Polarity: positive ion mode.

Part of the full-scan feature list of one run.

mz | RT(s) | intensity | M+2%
129.985 | 1067 | 3.2e1 | -
666.672 | 1068 | 6.5e1 | -
698.639 | 1068 | 4.7e1 | -
406.330 | 1068 | 3.4e1 | -
152.952 | 1069 | 6.0e1 | -
103.508 | 1069 | 5.5e1 | -
462.816 | 1070 | 6.7e1 | -
139.923 | 1070 | 5.5e1 | -
173.981 | 1070 | 2.1e1 | -
124.956 | 1071 | 3.7e1 | -
246.865 | 1071 | 3.5e1 | -
127.971 | 1071 | 2.9e1 | -
363.778 | 1071 | 2.6e1 | -
280.909 | 1071 | 1.6e1 | -
199.979 | 1071 | 5.0e1 | -
158.001 | 1071 | 2.6e1 | -
110.520 | 1071 | 2.6e1 | -
122.963 | 1071 | 1.4e1 | -
165.983 | 1072 | 5.6e1 | -
125.961 | 1072 | 3.2e1 | -
239.887 | 1072 | 6.6e1 | -
313.807 | 1072 | 2.5e1 | -
130.002 | 1072 | 1.2e1 | -
293.854 | 1073 | 5.3e1 | -
370.835 | 1074 | 3.9e1 | -
437.786 | 1074 | 2.0e1 | -
140.961 | 1074 | 4.1e1 | -
145.931 | 1075 | 5.4e1 | -
156.966 | 1075 | 4.6e1 | -
304.882 | 1075 | 3.9e1 | -
404.800 | 1075 | 1.9e1 | -
108.961 | 1075 | 1.2e1 | -
406.791 | 1075 | 2.2e1 | -
117.963 | 1075 | 1.3e1 | -
122.967 | 1075 | 1.3e1 | -
201.004 | 1075 | 1.2e1 | -
419.790 | 1075 | 1.1e1 | -
408.782 | 1076 | 6.0e1 | -
171.992 | 1076 | 5.9e1 | -
126.960 | 1076 | 3.7e1 | -
148.468 | 1076 | 1.6e1 | -
361.790 | 1076 | 1.2e1 | -
159.963 | 1076 | 6.4e1 | -
148.965 | 1076 | 1.3e1 | -
143.954 | 1077 | 3.7e1 | -
117.937 | 1077 | 3.1e1 | -
125.971 | 1077 | 2.2e1 | -
147.967 | 1077 | 6.5e1 | -
431.741 | 1077 | 1.5e1 | -
206.427 | 1077 | 1.5e1 | -
124.959 | 1077 | 1.3e1 | -
146.977 | 1078 | 3.6e1 | -
412.756 | 1078 | 2.1e1 | -
187.957 | 1078 | 2.1e1 | -
490.714 | 1078 | 1.9e1 | -
136.457 | 1078 | 1.6e1 | -
259.886 | 1078 | 3.5e1 | -
301.841 | 1078 | 2.1e1 | -
173.952 | 1078 | 1.6e1 | -
484.793 | 1078 | 1.4e1 | -
413.745 | 1078 | 1.1e1 | -
210.922 | 1079 | 5.1e1 | -
185.959 | 1079 | 4.2e1 | -
309.840 | 1079 | 3.0e1 | -
136.460 | 1079 | 1.8e1 | -
127.454 | 1079 | 1.6e1 | -
109.021 | 1079 | 1.5e1 | -
402.820 | 1079 | 1.3e1 | -
386.826 | 1079 | 4.9e1 | -
387.822 | 1079 | 2.0e1 | -
576.664 | 1079 | 1.8e1 | -
195.919 | 1079 | 1.7e1 | -
543.683 | 1079 | 1.0e1 | -
451.776 | 1080 | 2.5e1 | -
531.747 | 1080 | 2.3e1 | -
457.757 | 1080 | 1.8e1 | -
144.929 | 1080 | 1.2e1 | -
223.907 | 1080 | 3.1e1 | -
133.970 | 1080 | 3.0e1 | -
185.915 | 1080 | 2.3e1 | -
232.950 | 1080 | 1.9e1 | -
308.861 | 1080 | 1.1e1 | -
410.768 | 1081 | 2.9e1 | -
165.447 | 1081 | 5.5e1 | -
126.965 | 1081 | 2.9e1 | -
580.695 | 1081 | 9.4e0 | -
249.386 | 1082 | 2.5e1 | -
111.516 | 1082 | 1.2e1 | -
166.444 | 1082 | 1.1e1 | -
209.910 | 1082 | 1.1e1 | -
503.752 | 1082 | 2.4e1 | -
414.745 | 1083 | 5.8e1 | -
310.847 | 1083 | 5.5e1 | -
287.886 | 1083 | 5.2e1 | -
241.882 | 1083 | 2.7e1 | -
194.922 | 1083 | 1.6e1 | -
203.392 | 1083 | 1.1e1 | -
414.740 | 1083 | 5.6e1 | -
117.933 | 1083 | 3.1e1 | -
125.467 | 1083 | 2.4e1 | -
153.941 | 1084 | 1.9e1 | -
486.777 | 1084 | 1.4e1 | -
456.762 | 1084 | 1.1e1 | -
180.995 | 1084 | 1.1e1 | -
140.953 | 1084 | 2.4e1 | -
134.473 | 1084 | 2.1e1 | -
148.473 | 1084 | 1.1e1 | -
109.019 | 1085 | 1.2e1 | -
112.958 | 1085 | 4.5e1 | -
166.450 | 1085 | 1.1e1 | -
338.835 | 1086 | 4.5e1 | -
131.968 | 1086 | 2.2e1 | -
144.928 | 1086 | 1.5e1 | -
174.449 | 1086 | 1.5e1 | -
111.969 | 1086 | 6.5e1 | -
149.956 | 1086 | 2.8e1 | -
579.649 | 1086 | 1.5e1 | -
293.843 | 1087 | 6.6e1 | -
304.880 | 1087 | 2.0e1 | -
332.879 | 1087 | 1.1e1 | -
104.955 | 1087 | 1.1e1 | -
560.652 | 1087 | 1.0e1 | -
445.735 | 1087 | 9.2e0 | -
131.932 | 1087 | 2.1e1 | -
143.955 | 1088 | 4.5e1 | -
144.940 | 1088 | 1.6e1 | -
125.467 | 1088 | 1.1e1 | -
385.816 | 1089 | 2.5e1 | -
126.962 | 1090 | 1.6e1 | -
159.967 | 1090 | 6.5e1 | -
334.875 | 1090 | 4.3e1 | -
408.780 | 1090 | 3.1e1 | -
249.383 | 1090 | 1.0e1 | -
139.965 | 1091 | 6.1e1 | -
414.746 | 1091 | 4.3e1 | -
223.908 | 1091 | 1.7e1 | -
127.453 | 1091 | 1.1e1 | -
108.960 | 1091 | 9.1e0 | -
145.932 | 1091 | 3.8e1 | -
244.868 | 1091 | 1.6e1 | -
112.010 | 1091 | 1.5e1 | -
185.919 | 1091 | 1.1e1 | -
339.841 | 1091 | 1.1e1 | -
117.930 | 1092 | 2.7e1 | -
195.915 | 1093 | 1.4e1 | -
140.949 | 1093 | 1.1e1 | -
263.859 | 1093 | 4.2e1 | -
234.943 | 1094 | 4.2e1 | -
276.902 | 1094 | 2.3e1 | -
203.397 | 1094 | 1.0e1 | -
184.982 | 1095 | 1.5e1 | -
112.017 | 1095 | 9.1e0 | -
408.786 | 1095 | 2.4e1 | -
126.959 | 1095 | 1.5e1 | -
414.737 | 1096 | 3.1e1 | -
241.882 | 1096 | 1.6e1 | -
139.961 | 1096 | 4.4e1 | -
144.929 | 1096 | 1.4e1 | -
145.927 | 1097 | 3.6e1 | -
149.954 | 1097 | 1.7e1 | -
111.968 | 1099 | 2.9e1 | -
144.937 | 1100 | 1.5e1 | -
107.951 | 1100 | 1.2e1 | -
117.934 | 1101 | 3.0e1 | -
124.954 | 1101 | 9.5e0 | -
118.942 | 1103 | 2.4e1 | -
135.947 | 1103 | 1.5e1 | -
263.864 | 1104 | 2.4e1 | -
276.899 | 1104 | 1.2e1 | -
100.511 | 1104 | 1.0e1 | -
112.959 | 1104 | 2.1e1 | -
408.783 | 1105 | 2.6e1 | -
241.886 | 1105 | 1.3e1 | -
159.969 | 1106 | 3.4e1 | -
111.021 | 1107 | 1.1e1 | -
246.866 | 1108 | 2.6e1 | -
143.958 | 1109 | 4.1e1 | -
100.929 | 1109 | 1.2e1 | -
111.965 | 1110 | 1.9e1 | -
118.941 | 1111 | 3.4e1 | -
114.967 | 1111 | 2.1e1 | -
107.952 | 1112 | 1.2e1 | -
115.967 | 1112 | 1.4e1 | -
193.921 | 1113 | 3.4e1 | -
159.965 | 1114 | 3.7e1 | -
139.961 | 1114 | 2.9e1 | -
143.955 | 1115 | 3.7e1 | -
338.839 | 1115 | 2.1e1 | -
154.976 | 1115 | 1.6e1 | -
234.945 | 1115 | 1.0e1 | -
117.933 | 1116 | 3.0e1 | -
126.958 | 1116 | 1.1e1 | -
146.934 | 1117 | 1.7e1 | -
310.847 | 1117 | 1.3e1 | -
100.931 | 1119 | 1.5e1 | -
117.937 | 1119 | 3.5e1 | -
246.861 | 1119 | 1.9e1 | -
235.870 | 1119 | 1.0e1 | -
414.751 | 1120 | 1.3e1 | -
100.925 | 1120 | 1.3e1 | -
145.933 | 1120 | 4.5e1 | -
263.861 | 1120 | 2.2e1 | -
118.940 | 1121 | 4.2e1 | -
145.925 | 1123 | 3.9e1 | -
139.967 | 1123 | 2.9e1 | -
159.966 | 1123 | 1.9e1 | -
115.959 | 1123 | 9.9e0 | -
258.890 | 1124 | 3.8e1 | -
143.957 | 1124 | 3.6e1 | -
246.862 | 1124 | 2.3e1 | -
130.964 | 1125 | 5.2e1 | -
241.881 | 1125 | 1.2e1 | -
142.966 | 1126 | 2.5e1 | -
118.943 | 1127 | 5.1e1 | -
159.961 | 1128 | 1.8e1 | -
338.836 | 1128 | 1.2e1 | -
135.945 | 1131 | 2.3e1 | -
112.959 | 1131 | 1.1e1 | -
100.933 | 1131 | 1.8e1 | -
142.963 | 1132 | 2.7e1 | -
146.938 | 1134 | 2.1e1 | -
263.863 | 1134 | 1.6e1 | -
186.955 | 1135 | 3.0e1 | -
163.943 | 1135 | 1.4e1 | -
107.955 | 1136 | 1.2e1 | -
117.935 | 1139 | 4.5e1 | -
143.957 | 1140 | 3.2e1 | -
130.964 | 1141 | 4.2e1 | -
107.951 | 1141 | 1.8e1 | -
151.950 | 1141 | 1.0e1 | -
135.944 | 1141 | 3.1e1 | -
145.926 | 1142 | 4.6e1 | -
182.965 | 1142 | 1.4e1 | -
139.960 | 1143 | 1.9e1 | -
145.932 | 1143 | 4.9e1 | -
146.937 | 1143 | 1.9e1 | -
195.908 | 1143 | 9.1e0 | -
114.973 | 1144 | 2.0e1 | -
263.858 | 1144 | 1.4e1 | -
130.967 | 1144 | 3.6e1 | -
107.954 | 1145 | 1.7e1 | -
107.950 | 1146 | 2.4e1 | -
143.960 | 1147 | 3.7e1 | -
100.934 | 1147 | 1.1e1 | -
142.963 | 1148 | 2.1e1 | -
186.955 | 1152 | 3.4e1 | -
113.963 | 1153 | 6.1e1 | -
193.924 | 1153 | 1.3e1 | -
139.962 | 1154 | 1.4e1 | -
117.938 | 1155 | 3.5e1 | -
186.959 | 1156 | 2.9e1 | -
107.949 | 1158 | 2.0e1 | -
111.971 | 1158 | 1.2e1 | -
163.943 | 1159 | 1.6e1 | -
130.963 | 1159 | 3.2e1 | -
182.955 | 1160 | 1.2e1 | -
118.943 | 1161 | 3.5e1 | -
159.963 | 1161 | 1.1e1 | -
142.957 | 1167 | 1.8e1 | -
